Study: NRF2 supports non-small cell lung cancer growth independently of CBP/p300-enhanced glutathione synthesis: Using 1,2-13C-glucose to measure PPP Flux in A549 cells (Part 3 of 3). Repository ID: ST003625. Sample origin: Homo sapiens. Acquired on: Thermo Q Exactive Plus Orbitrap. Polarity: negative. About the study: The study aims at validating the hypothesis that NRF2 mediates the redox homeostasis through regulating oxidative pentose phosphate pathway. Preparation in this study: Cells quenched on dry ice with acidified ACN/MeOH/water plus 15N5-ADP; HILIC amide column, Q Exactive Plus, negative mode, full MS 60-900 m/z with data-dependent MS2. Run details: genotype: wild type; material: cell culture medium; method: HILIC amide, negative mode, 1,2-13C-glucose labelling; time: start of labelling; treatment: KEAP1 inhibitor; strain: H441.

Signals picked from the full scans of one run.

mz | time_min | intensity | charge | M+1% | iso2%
173.885 | 2.11 | 7.0e4 | - | - | -
284.775 | 2.12 | 8.6e4 | - | - | -
176.842 | 2.12 | 1.2e6 | - | - | -
346.871 | 2.12 | 1.1e6 | - | - | -
178.842 | 2.12 | 9.9e5 | - | - | -
390.886 | 2.12 | 7.0e4 | - | - | -
91.029 | 2.12 | 6.7e5 | - | - | -
232.924 | 2.12 | 5.7e5 | - | - | -
211.931 | 2.12 | 4.2e5 | - | - | -
136.862 | 2.12 | 3.2e5 | - | - | -
313.908 | 2.12 | 2.1e5 | - | - | -
125.899 | 2.12 | 2.0e5 | - | - | -
336.898 | 2.12 | 1.9e5 | - | - | -
210.939 | 2.12 | 1.5e5 | - | - | -
112.895 | 2.12 | 1.0e5 | - | - | -
127.896 | 2.12 | 9.9e4 | - | - | -
174.953 | 2.12 | 9.1e4 | - | - | -
154.868 | 2.12 | 8.7e4 | - | - | -
275.935 | 2.12 | 7.4e4 | - | - | -
110.898 | 2.13 | 4.2e5 | - | - | -
234.931 | 2.13 | 1.2e5 | - | - | -
314.995 | 2.13 | 8.4e4 | - | - | -
134.888 | 2.13 | 1.8e5 | - | - | -
72.942 | 2.13 | 1.2e5 | - | - | -
250.981 | 2.14 | 5.3e5 | - | - | -
252.941 | 2.14 | 4.8e5 | - | - | -
132.885 | 2.14 | 3.4e5 | - | - | -
276.931 | 2.14 | 3.0e5 | - | - | -
159.938 | 2.14 | 2.9e5 | - | - | -
248.842 | 2.14 | 2.4e5 | - | - | -
154.946 | 2.14 | 1.8e5 | - | - | -
257.924 | 2.14 | 1.6e5 | - | - | -
197.957 | 2.14 | 1.2e5 | - | - | -
315.904 | 2.14 | 7.0e4 | - | - | -
132.867 | 2.15 | 1.1e6 | - | - | -
125.899 | 2.15 | 1.7e5 | - | - | -
95.980 | 2.15 | 1.0e5 | - | - | -
190.970 | 2.15 | 9.8e4 | - | - | -
153.867 | 2.15 | 6.1e5 | - | - | -
198.953 | 2.15 | 4.7e5 | - | - | -
155.865 | 2.15 | 3.6e5 | - | - | -
70.945 | 2.15 | 1.7e5 | - | - | -
250.945 | 2.16 | 2.7e5 | - | - | -
182.836 | 2.16 | 1.5e5 | - | - | -
259.920 | 2.16 | 1.2e5 | - | - | -
257.239 | 2.16 | 7.9e4 | - | - | -
108.901 | 2.16 | 6.1e5 | - | - | -
134.864 | 2.16 | 5.6e5 | - | - | -
172.957 | 2.16 | 4.9e5 | - | - | -
258.921 | 2.16 | 4.9e5 | - | - | -
257.939 | 2.16 | 4.1e5 | - | - | -
329.922 | 2.16 | 3.6e5 | - | - | -
170.910 | 2.16 | 1.3e5 | - | - | -
253.941 | 2.16 | 8.8e4 | - | - | -
194.955 | 2.16 | 8.8e4 | - | - | -
328.959 | 2.16 | 8.2e4 | - | - | -
348.869 | 2.17 | 7.4e5 | - | - | -
178.839 | 2.17 | 5.5e5 | - | - | -
96.921 | 2.17 | 5.1e5 | - | - | -
148.863 | 2.17 | 4.9e5 | - | - | -
132.953 | 2.17 | 4.0e5 | - | - | -
259.936 | 2.17 | 1.8e5 | - | - | -
99.924 | 2.17 | 1.6e5 | - | - | -
156.944 | 2.17 | 1.5e5 | - | - | -
134.883 | 2.17 | 8.2e4 | - | - | -
312.908 | 2.17 | 7.4e5 | - | - | -
252.978 | 2.17 | 2.2e5 | - | - | -
134.943 | 2.17 | 2.1e5 | - | - | -
311.912 | 2.17 | 2.0e5 | - | - | -
350.867 | 2.17 | 1.9e5 | - | - | -
251.945 | 2.17 | 1.3e5 | - | - | -
270.898 | 2.17 | 1.2e5 | - | - | -
136.942 | 2.17 | 7.2e4 | - | - | -
112.998 | 2.17 | 6.9e4 | - | - | -
249.100 | 2.17 | 4.6e5 | - | - | -
471.943 | 2.17 | 3.2e5 | - | - | -
314.905 | 2.17 | 3.1e5 | - | - | -
235.953 | 2.17 | 2.7e5 | - | - | -
268.901 | 2.17 | 2.0e5 | - | - | -
125.899 | 2.17 | 1.8e5 | - | - | -
160.841 | 2.17 | 1.6e5 | - | - | -
236.929 | 2.17 | 1.4e5 | - | - | -
60.031 | 2.17 | 1.3e5 | - | - | -
310.902 | 2.17 | 6.8e4 | - | - | -
123.901 | 2.18 | 5.5e5 | - | - | -
272.883 | 2.18 | 5.0e5 | - | - | -
135.944 | 2.18 | 3.2e5 | - | - | -
152.883 | 2.18 | 1.5e5 | - | - | -
300.968 | 2.18 | 1.3e5 | - | - | -
292.891 | 2.18 | 8.2e4 | - | - | -
66.008 | 2.18 | 7.5e4 | - | - | -
130.991 | 2.18 | 4.8e5 | - | - | -
278.758 | 2.18 | 6.7e4 | - | - | -
78.950 | 2.19 | 2.0e5 | - | - | -
204.825 | 2.19 | 1.2e5 | - | - | -
262.784 | 2.19 | 9.3e4 | - | - | -
159.844 | 2.19 | 8.0e4 | - | - | -
161.935 | 2.19 | 7.4e4 | - | - | -
344.075 | 2.19 | 7.4e4 | - | - | -
160.934 | 2.19 | 7.6e5 | - | - | -
